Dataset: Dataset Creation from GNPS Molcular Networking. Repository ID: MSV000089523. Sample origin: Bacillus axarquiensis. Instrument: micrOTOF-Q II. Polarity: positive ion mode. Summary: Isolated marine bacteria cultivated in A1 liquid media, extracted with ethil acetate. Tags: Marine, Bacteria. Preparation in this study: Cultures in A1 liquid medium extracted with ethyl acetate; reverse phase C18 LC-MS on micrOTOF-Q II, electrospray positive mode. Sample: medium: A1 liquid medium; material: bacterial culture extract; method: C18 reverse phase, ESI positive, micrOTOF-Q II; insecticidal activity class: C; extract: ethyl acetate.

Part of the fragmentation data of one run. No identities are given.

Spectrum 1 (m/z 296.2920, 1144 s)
|m/z|intensité [%]|
|-----|-----|
|91.059|47|
|95.084|46|
|99.076|17|
|104.080|46|
|105.067|35|
|106.072|43|
|107.082|64|
|108.071|63|
|109.025|69|
|109.090|55|
|116.048|61|
|117.097|46|
|119.078|42|
|123.076|66|
|124.067|45|
|132.090|49|
|147.084|54|
|173.137|45|
|263.084|48|
|277.210|58|
|279.147|55|
|279.219|75|
|280.119|29|
|280.239|100|
|281.213|55|

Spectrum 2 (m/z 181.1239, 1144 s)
|m/z|intensité [%]|
|-----|-----|
|91.050|51|
|91.954|7|
|92.049|24|
|93.115|7|
|95.086|39|
|103.049|64|
|105.073|90|
|107.081|100|
|108.089|40|
|109.028|45|
|110.015|47|
|111.077|34|
|121.074|39|
|122.056|17|
|124.050|35|
|126.093|38|

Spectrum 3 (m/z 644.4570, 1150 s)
|m/z|intensité [%]|
|-----|-----|
|109.097|9|
|118.079|15|
|262.178|9|
|270.042|11|
|276.096|9|
|279.081|9|
|285.235|83|
|287.238|12|
|297.184|9|
|303.252|100|
|304.253|21|
|309.214|13|
|310.233|9|
|324.054|10|
|328.154|9|
|331.239|11|
|337.243|18|
|349.329|9|
|355.252|11|
|356.298|13|
|396.269|52|
|432.286|11|
|453.201|9|
|459.182|11|
|474.275|9|
|555.413|17|
|629.427|18|
|641.362|16|

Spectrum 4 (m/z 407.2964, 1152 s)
|m/z|intensité [%]|
|-----|-----|
|91.051|32|
|94.066|34|
|95.037|39|
|105.067|78|
|108.070|35|
|120.066|40|
|123.145|37|
|259.149|34|
|263.233|44|
|265.108|38|
|282.160|63|
|291.190|37|
|299.058|33|
|301.206|53|
|311.246|42|
|314.268|32|
|317.231|34|
|321.121|31|
|327.210|36|
|333.190|33|
|344.240|63|
|353.244|38|
|355.264|100|
|357.168|33|
|373.264|84|
|376.222|32|
|385.124|33|
|392.249|53|

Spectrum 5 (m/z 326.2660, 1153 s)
|m/z|intensité [%]|
|-----|-----|
|91.049|40|
|95.083|33|
|97.086|26|
|105.062|38|
|106.054|24|
|107.089|22|
|109.096|28|
|111.043|23|
|111.090|26|
|114.084|22|
|117.064|35|
|136.072|29|
|137.131|23|
|164.809|23|
|258.980|28|
|275.190|42|
|277.211|24|
|278.084|27|
|281.313|27|
|282.113|25|
|290.111|24|
|291.189|51|
|293.204|82|
|297.126|41|
|308.212|57|
|310.301|100|
|311.189|24|
|311.306|39|

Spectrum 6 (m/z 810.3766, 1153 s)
|m/z|intensité [%]|
|-----|-----|
|156.076|25|
|327.146|36|
|328.144|22|
|341.264|20|
|345.164|100|
|346.157|21|
|364.162|24|
|390.262|48|
|391.272|23|
|395.236|24|
|410.276|21|
|421.263|35|
|430.277|20|
|431.192|86|
|432.208|43|
|436.252|20|
|438.260|27|
|449.207|57|
|517.234|39|
|518.234|77|
|535.249|19|
|603.268|33|
|604.270|30|
|690.303|27|
|707.312|27|
|776.329|24|
|794.370|34|
|810.387|31|

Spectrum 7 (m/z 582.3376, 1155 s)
|m/z|intensité [%]|
|-----|-----|
|121.097|2|
|293.121|2|
|301.249|3|
|337.233|1|
|364.239|1|
|371.205|2|
|373.267|2|
|384.270|1|
|397.266|3|
|414.304|4|
|415.303|4|
|416.301|2|
|417.311|2|
|418.257|1|
|428.311|2|
|433.292|1|
|454.289|2|
|472.303|14|
|473.309|7|
|474.304|2|
|531.862|1|
|532.275|1|
|562.254|1|
|566.398|2|
|567.228|2|
|567.360|1|
|580.369|2|
|582.338|100|

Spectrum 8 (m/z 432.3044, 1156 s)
|m/z|intensité [%]|
|-----|-----|
|105.064|17|
|107.071|8|
|183.986|7|
|271.196|11|
|277.204|10|
|278.209|7|
|295.166|6|
|299.183|8|
|321.248|7|
|329.173|7|
|333.195|9|
|335.120|11|
|339.263|25|
|346.194|8|
|352.082|7|
|370.243|9|
|387.371|7|
|388.251|11|
|396.308|25|
|398.321|9|
|412.163|9|
|412.262|7|
|414.301|100|
|415.296|45|
|416.289|7|
|416.371|7|
|419.828|8|
|430.284|78|

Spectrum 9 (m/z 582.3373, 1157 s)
|m/z|intensité [%]|
|-----|-----|
|105.063|1|
|111.047|1|
|258.159|1|
|264.234|1|
|322.275|1|
|335.243|1|
|371.309|2|
|397.277|2|
|415.303|2|
|416.293|5|
|417.308|2|
|428.296|3|
|434.324|2|
|438.290|1|
|454.301|1|
|463.195|1|
|467.301|1|
|472.306|17|
|473.300|8|
|474.284|1|
|508.305|1|
|528.355|2|
|545.337|2|
|561.325|1|
|565.292|2|
|566.339|1|
|579.371|2|
|582.338|100|

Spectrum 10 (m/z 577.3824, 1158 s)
|m/z|intensité [%]|
|-----|-----|
|107.083|4|
|111.043|30|
|321.257|4|
|339.262|7|
|414.299|100|
|415.302|31|
|432.307|28|
|433.310|8|
|542.339|4|
|557.340|7|
|558.342|4|
|560.348|3|
|575.349|9|

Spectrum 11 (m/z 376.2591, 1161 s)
|m/z|intensité [%]|
|-----|-----|
|263.131|3|
|275.121|2|
|276.144|3|
|277.145|21|
|278.148|3|
|279.152|1|
|288.137|4|
|289.132|1|
|290.157|1|
|302.153|7|
|303.168|2|
|304.165|13|
|305.169|4|
|316.170|3|
|318.186|6|
|319.189|4|
|320.195|2|
|330.184|4|
|344.209|1|
|345.211|1|
|346.214|26|
|347.219|8|
|348.225|1|
|357.259|1|
|360.234|4|
|361.236|2|
|376.262|100|

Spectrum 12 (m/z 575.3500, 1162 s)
|m/z|intensité [%]|
|-----|-----|
|109.099|5|
|111.041|23|
|126.035|12|
|127.035|3|
|299.263|3|
|321.265|4|
|337.223|4|
|339.266|13|
|356.312|4|
|414.299|100|
|415.299|18|
|419.222|4|
|430.281|4|
|432.310|24|
|433.308|9|
|539.328|6|
|540.359|3|
|557.332|29|
|558.339|17|
|559.350|5|
|560.329|7|
|572.351|6|
|573.341|7|

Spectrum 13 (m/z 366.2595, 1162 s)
|m/z|intensité [%]|
|-----|-----|
|93.065|15|
|96.083|17|
|107.073|22|
|110.018|17|
|119.084|44|
|136.072|15|
|151.091|20|
|259.219|21|
|266.164|14|
|275.203|20|
|276.207|22|
|277.212|49|
|278.214|15|
|287.193|16|
|294.231|17|
|295.219|18|
|313.180|35|
|318.135|14|
|320.201|100|
|327.095|16|
|331.189|34|
|332.239|16|
|340.980|16|
|348.247|23|
|349.211|15|
|350.269|76|
|364.137|16|
|364.247|31|

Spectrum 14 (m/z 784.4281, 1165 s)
|m/z|intensité [%]|
|-----|-----|
|105.083|24|
|126.084|23|
|268.264|34|
|280.080|23|
|314.119|20|
|335.208|51|
|338.250|19|
|354.297|32|
|356.029|21|
|370.288|25|
|371.172|42|
|372.333|44|
|389.272|47|
|390.263|26|
|397.268|21|
|399.324|24|
|408.262|28|
|415.220|51|
|416.209|26|
|423.271|26|
|425.287|77|
|437.190|100|
|439.212|36|
|453.158|40|
|498.200|21|
|552.325|24|
|766.355|24|
|768.365|21|

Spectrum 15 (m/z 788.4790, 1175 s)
|m/z|intensité [%]|
|-----|-----|
|105.066|40|
|119.090|4|
|121.070|5|
|147.081|4|
|149.094|5|
|265.119|3|
|295.165|6|
|314.159|4|
|325.231|4|
|327.138|3|
|360.133|8|
|370.290|5|
|401.181|4|
|403.244|5|
|404.231|9|
|410.284|3|
|414.243|3|
|420.281|4|
|446.324|5|
|453.160|4|
|479.284|5|
|520.279|5|
|727.458|4|
|755.418|3|
|771.450|16|
|772.441|18|
|773.460|10|
|788.473|100|

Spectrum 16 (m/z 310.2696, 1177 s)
|m/z|intensité [%]|
|-----|-----|
|91.056|33|
|95.079|33|
|97.059|15|
|105.064|26|
|107.982|7|
|125.106|19|
|128.011|21|
|128.062|19|
|129.053|18|
|133.124|17|
|134.098|14|
|150.098|21|
|175.112|25|
|180.103|18|
|265.161|17|
|266.186|18|
|270.005|18|
|275.206|100|
|276.185|20|
|278.346|7|
|279.237|31|
|280.111|12|
|281.128|10|
|283.206|16|
|291.191|13|
|294.074|14|
|307.898|7|
|308.126|15|

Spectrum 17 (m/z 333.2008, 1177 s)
|m/z|intensité [%]|
|-----|-----|
|97.064|5|
|101.019|5|
|117.070|7|
|121.067|5|
|131.076|7|
|150.050|4|
|256.959|5|
|260.209|5|
|261.216|4|
|263.229|6|
|268.058|5|
|270.180|6|
|279.234|26|
|280.307|5|
|284.092|6|
|299.145|7|
|302.184|18|
|303.189|10|
|313.211|4|
|313.325|20|
|314.167|6|
|315.037|6|
|315.144|4|
|318.119|4|
|330.333|14|
|331.202|5|
|331.333|87|
|333.198|100|

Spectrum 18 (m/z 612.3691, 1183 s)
|m/z|intensité [%]|
|-----|-----|
|105.067|37|
|117.087|22|
|121.063|34|
|123.120|14|
|265.178|13|
|269.153|45|
|287.150|14|
|295.175|17|
|310.215|14|
|314.176|19|
|324.213|14|
|359.279|13|
|367.247|14|
|368.397|13|
|377.136|14|
|380.335|69|
|391.211|16|
|396.162|14|
|404.239|19|
|414.292|22|
|492.282|24|
|565.412|14|
|575.318|15|
|594.344|16|
|595.353|100|
|596.356|29|
|597.352|27|
|610.251|15|

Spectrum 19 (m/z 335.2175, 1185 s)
|m/z|intensité [%]|
|-----|-----|
|93.059|14|
|95.072|25|
|107.075|10|
|108.090|12|
|109.084|15|
|111.116|30|
|114.079|13|
|115.054|20|
|141.967|13|
|151.076|13|
|153.161|7|
|237.145|7|
|261.137|11|
|262.094|9|
|262.219|9|
|273.190|9|
|275.253|11|
|281.196|12|
|288.734|8|
|291.201|20|
|300.161|15|
|302.060|9|
|317.202|11|
|319.263|28|
|319.383|15|
|328.862|11|
|333.199|100|
|333.330|10|

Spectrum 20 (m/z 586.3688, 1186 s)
|m/z|intensité [%]|
|-----|-----|
|97.025|8|
|98.091|8|
|105.065|11|
|115.053|8|
|121.097|7|
|144.082|7|
|271.127|7|
|296.209|7|
|303.172|8|
|330.171|7|
|333.203|10|
|335.212|9|
|338.250|8|
|358.243|7|
|370.196|7|
|379.201|8|
|382.270|7|
|412.280|16|
|414.311|15|
|433.314|9|
|448.210|8|
|512.380|15|
|513.354|9|
|530.339|8|
|531.353|8|
|555.263|7|
|584.348|11|
|586.367|100|

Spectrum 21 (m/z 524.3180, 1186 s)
|m/z|intensité [%]|
|-----|-----|
|91.047|26|
|101.054|39|
|103.052|47|
|105.064|75|
|116.082|23|
|119.083|28|
|133.096|19|
|265.176|21|
|266.120|45|
|267.130|32|
|293.180|23|
|337.246|39|
|340.268|21|
|347.204|27|
|347.762|19|
|352.224|33|
|355.267|46|
|380.266|30|
|403.226|83|
|455.262|21|
|469.329|100|
|470.341|23|
|487.356|54|
|505.230|24|
|506.323|39|
|507.311|32|
|508.304|29|
|522.300|65|

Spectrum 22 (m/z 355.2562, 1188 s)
|m/z|intensité [%]|
|-----|-----|
|95.011|15|
|98.970|15|
|105.065|35|
|106.070|14|
|107.087|24|
|111.029|12|
|111.111|11|
|113.063|16|
|117.068|20|
|119.083|21|
|121.057|12|
|129.066|21|
|135.120|11|
|148.111|12|
|253.105|11|
|278.211|14|
|282.113|12|
|284.062|10|
|289.164|11|
|296.299|100|
|307.196|13|
|309.271|11|
|318.275|20|
|335.286|12|
|336.275|15|
|338.273|29|
|339.252|12|
|353.280|30|

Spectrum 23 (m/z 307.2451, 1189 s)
|m/z|intensité [%]|
|-----|-----|
|91.047|63|
|105.072|45|
|106.075|64|
|109.043|55|
|119.037|23|
|121.095|41|
|123.071|55|
|125.065|36|
|128.058|29|
|137.104|50|
|144.045|64|
|218.808|23|
|251.059|44|
|252.100|41|
|255.166|54|
|264.154|38|
|268.230|21|
|270.167|32|
|272.172|37|
|274.142|41|
|287.209|42|
|289.177|100|
|290.216|85|
|291.214|76|
|305.319|24|

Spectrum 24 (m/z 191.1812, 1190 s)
|m/z|intensité [%]|
|-----|-----|
|91.048|84|
|92.056|21|
|95.010|5|
|95.075|17|
|100.095|9|
|103.074|18|
|104.062|9|
|104.997|4|
|105.064|100|
|105.898|3|
|106.068|23|
|106.874|6|
|107.074|11|
|115.053|17|
|117.067|13|
|121.099|19|
|122.091|6|
|123.080|14|
|133.097|18|
|135.113|16|
|135.985|5|
|138.885|8|
|148.093|18|
|166.835|4|
|191.179|17|

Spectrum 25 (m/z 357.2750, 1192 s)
|m/z|intensité [%]|
|-----|-----|
|91.048|8|
|93.065|4|
|95.081|8|
|101.061|2|
|105.065|9|
|107.083|12|
|109.096|3|
|117.070|2|
|119.087|6|
|120.078|2|
|121.101|7|
|133.094|2|
|135.115|2|
|145.103|2|
|257.236|3|
|261.178|2|
|275.208|5|
|276.202|2|
|289.222|3|
|296.299|3|
|297.279|2|
|300.288|2|
|301.293|2|
|321.264|4|
|339.269|5|
|340.269|3|
|355.269|3|
|357.277|100|

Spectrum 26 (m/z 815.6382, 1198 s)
|m/z|intensité [%]|
|-----|-----|
|280.147|20|
|281.143|20|
|326.145|30|
|327.151|21|
|352.300|26|
|354.191|43|
|356.264|14|
|357.267|16|
|359.270|11|
|369.312|47|
|370.311|16|
|371.315|15|
|372.263|18|
|378.247|19|
|379.280|15|
|387.321|100|
|388.330|41|
|395.255|17|
|396.266|50|
|397.268|28|
|400.320|12|
|418.254|88|
|419.268|13|
|422.287|39|
|445.290|76|
|467.276|61|
|468.268|56|
|589.256|12|

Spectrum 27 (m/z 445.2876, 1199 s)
|m/z|intensité [%]|
|-----|-----|
|132.104|3|
|186.147|7|
|314.194|100|
|315.201|14|
|331.228|4|
|399.279|37|
|400.286|7|

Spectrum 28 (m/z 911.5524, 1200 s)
|m/z|intensité [%]|
|-----|-----|
|354.186|29|
|355.189|26|
|356.195|8|
|445.278|3|
|467.273|83|
|468.273|100|
|469.275|71|
|470.278|10|
|471.280|4|

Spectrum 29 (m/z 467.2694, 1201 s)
|m/z|intensité [%]|
|-----|-----|
|91.052|1|
|95.078|1|
|107.081|1|
|143.084|1|
|152.062|1|
|157.095|1|
|158.106|1|
|277.077|1|
|306.057|1|
|329.224|1|
|338.286|1|
|353.258|1|
|354.190|12|
|355.262|3|
|356.202|1|
|357.263|1|
|363.030|1|
|363.177|1|
|370.339|1|
|395.299|2|
|398.304|1|
|413.293|3|
|414.303|1|
|415.258|1|
|416.280|1|
|448.269|1|
|465.268|1|
|467.269|100|

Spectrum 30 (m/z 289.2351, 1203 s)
|m/z|intensité [%]|
|-----|-----|
|92.053|54|
|93.065|51|
|105.075|75|
|106.079|43|
|107.095|36|
|119.080|55|
|120.099|38|
|121.023|15|
|126.872|27|
|129.068|33|
|145.097|52|
|149.130|100|
|260.163|39|
|270.084|20|
|270.229|61|
|271.089|43|
|271.172|53|
|273.178|25|
|274.139|51|
|277.198|36|
|287.193|43|
